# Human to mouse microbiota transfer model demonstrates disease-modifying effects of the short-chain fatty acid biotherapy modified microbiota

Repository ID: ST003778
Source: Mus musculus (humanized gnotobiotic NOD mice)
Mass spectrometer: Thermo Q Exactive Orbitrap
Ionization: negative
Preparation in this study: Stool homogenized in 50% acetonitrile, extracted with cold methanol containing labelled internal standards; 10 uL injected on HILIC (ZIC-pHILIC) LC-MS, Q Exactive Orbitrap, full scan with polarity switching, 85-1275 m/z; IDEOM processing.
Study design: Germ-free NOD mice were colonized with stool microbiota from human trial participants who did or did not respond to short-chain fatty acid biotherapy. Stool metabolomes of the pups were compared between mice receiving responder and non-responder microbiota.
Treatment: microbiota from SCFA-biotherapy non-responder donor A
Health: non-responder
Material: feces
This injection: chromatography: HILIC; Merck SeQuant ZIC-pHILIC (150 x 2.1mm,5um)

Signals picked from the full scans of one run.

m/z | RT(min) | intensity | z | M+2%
535.3048 | 3.18 | 7.2e5 | - | -
589.4438 | 3.19 | 1.3e6 | 1 | -
525.3234 | 3.19 | 1.1e6 | - | -
431.3152 | 3.19 | 8.9e5 | - | -
428.3161 | 3.19 | 8.9e5 | - | -
476.2906 | 3.21 | 1.2e6 | - | -
445.3657 | 3.21 | 1.1e6 | - | -
639.4954 | 3.21 | 1.1e6 | - | -
537.3205 | 3.22 | 1.9e6 | - | -
505.2980 | 3.22 | 1.5e6 | - | -
415.3569 | 3.22 | 1.3e6 | - | -
609.4722 | 3.22 | 1.3e6 | - | -
551.2979 | 3.22 | 9.2e5 | - | -
461.3608 | 3.24 | 1.4e6 | - | -
551.3348 | 3.24 | 1.3e6 | - | -
328.2552 | 3.24 | 1.1e6 | - | -
583.4571 | 3.24 | 9.4e5 | - | -
475.3417 | 3.25 | 1.8e6 | - | -
285.2703 | 3.25 | 1.4e6 | - | -
356.2881 | 3.30 | 2.1e6 | - | -
308.2675 | 3.31 | 2.2e6 | - | -
511.3029 | 3.33 | 2.8e6 | - | -
250.1445 | 3.34 | 2.2e6 | - | -
247.1357 | 3.36 | 1.7e6 | - | -
311.1679 | 3.37 | 2.4e6 | - | -
92.0653 | 3.42 | 2.4e6 | - | -
225.1852 | 3.48 | 2.4e6 | - | -
369.2638 | 3.49 | 2.8e6 | - | -
511.3024 | 3.49 | 2.8e6 | - | -
345.2430 | 3.51 | 2.6e6 | - | -
429.2962 | 3.54 | 2.8e6 | - | -
477.3026 | 3.56 | 2.9e6 | - | -
309.2222 | 3.56 | 2.2e6 | - | -
325.2374 | 3.57 | 1.7e6 | - | -
524.2988 | 3.59 | 2.6e6 | - | -
359.2219 | 3.59 | 2.3e6 | - | -
509.3261 | 3.59 | 1.8e6 | - | -
494.2967 | 3.60 | 2.9e6 | - | -
447.3458 | 3.60 | 2.8e6 | - | -
445.3311 | 3.63 | 2.9e6 | - | -
308.2676 | 3.63 | 1.8e6 | - | -
263.6319 | 3.65 | 2.3e6 | - | -
461.3268 | 3.65 | 2.2e6 | - | -
226.6135 | 3.66 | 2.3e6 | - | -
262.1403 | 3.66 | 2.1e6 | - | -
552.3355 | 3.68 | 2.8e6 | - | -
470.3340 | 3.68 | 1.7e6 | - | -
593.4761 | 3.71 | 2.3e6 | - | -
282.2352 | 3.71 | 2.0e6 | - | -
196.0936 | 3.74 | 2.2e6 | - | -
477.3038 | 3.74 | 2.1e6 | - | -
461.3619 | 3.74 | 2.1e6 | - | -
353.2330 | 3.74 | 1.5e6 | - | -
316.1344 | 3.75 | 2.6e6 | - | -
349.6916 | 3.77 | 2.2e6 | - | -
645.4920 | 3.77 | 2.1e6 | - | -
268.1670 | 3.77 | 1.4e6 | - | -
255.6342 | 3.78 | 2.8e6 | - | -
319.2211 | 3.78 | 1.9e6 | - | -
551.3023 | 3.78 | 1.8e6 | - | -
325.2375 | 3.78 | 1.7e6 | - | -
521.3320 | 3.78 | 1.5e6 | - | -
374.2423 | 3.80 | 2.1e6 | - | -
285.2066 | 3.80 | 1.8e6 | - | -
469.2914 | 3.80 | 1.6e6 | - | -
530.2864 | 3.80 | 1.3e6 | - | -
225.1603 | 3.81 | 1.7e6 | - | -
523.3033 | 3.81 | 1.4e6 | - | -
235.1700 | 3.83 | 2.4e6 | - | -
265.2165 | 3.83 | 1.5e6 | - | -
601.2861 | 3.84 | 2.5e6 | - | -
447.3109 | 3.84 | 2.3e6 | - | -
498.2913 | 3.84 | 1.5e6 | - | -
582.3393 | 3.86 | 2.0e6 | - | -
541.2663 | 3.86 | 1.5e6 | - | -
473.3267 | 3.86 | 1.5e6 | - | -
431.3154 | 3.87 | 2.3e6 | - | -
275.1304 | 3.87 | 2.1e6 | - | -
512.2691 | 3.87 | 1.9e6 | - | -
275.1479 | 3.87 | 1.8e6 | - | -
92.0651 | 3.87 | 1.3e6 | - | -
277.1460 | 3.87 | 1.0e6 | - | -
515.2993 | 3.89 | 2.4e6 | - | -
473.2900 | 3.89 | 1.9e6 | - | -
270.2516 | 3.90 | 2.0e6 | - | -
233.1015 | 3.90 | 1.8e6 | - | -
275.2017 | 3.90 | 1.8e6 | - | -
335.1849 | 3.90 | 1.7e6 | - | -
493.3310 | 3.92 | 2.3e6 | - | -
316.1346 | 3.92 | 2.2e6 | - | -
560.4762 | 3.92 | 1.5e6 | - | -
250.1444 | 3.92 | 1.1e6 | - | -
478.2935 | 3.95 | 2.4e6 | - | -
360.1929 | 3.95 | 2.2e6 | - | -
277.1738 | 3.95 | 2.0e6 | - | -
469.2944 | 3.95 | 1.4e6 | - | -
254.1517 | 3.95 | 1.2e6 | - | -
179.5925 | 3.98 | 2.9e6 | - | -
188.1011 | 3.98 | 2.6e6 | - | -
494.2956 | 3.98 | 2.0e6 | - | -
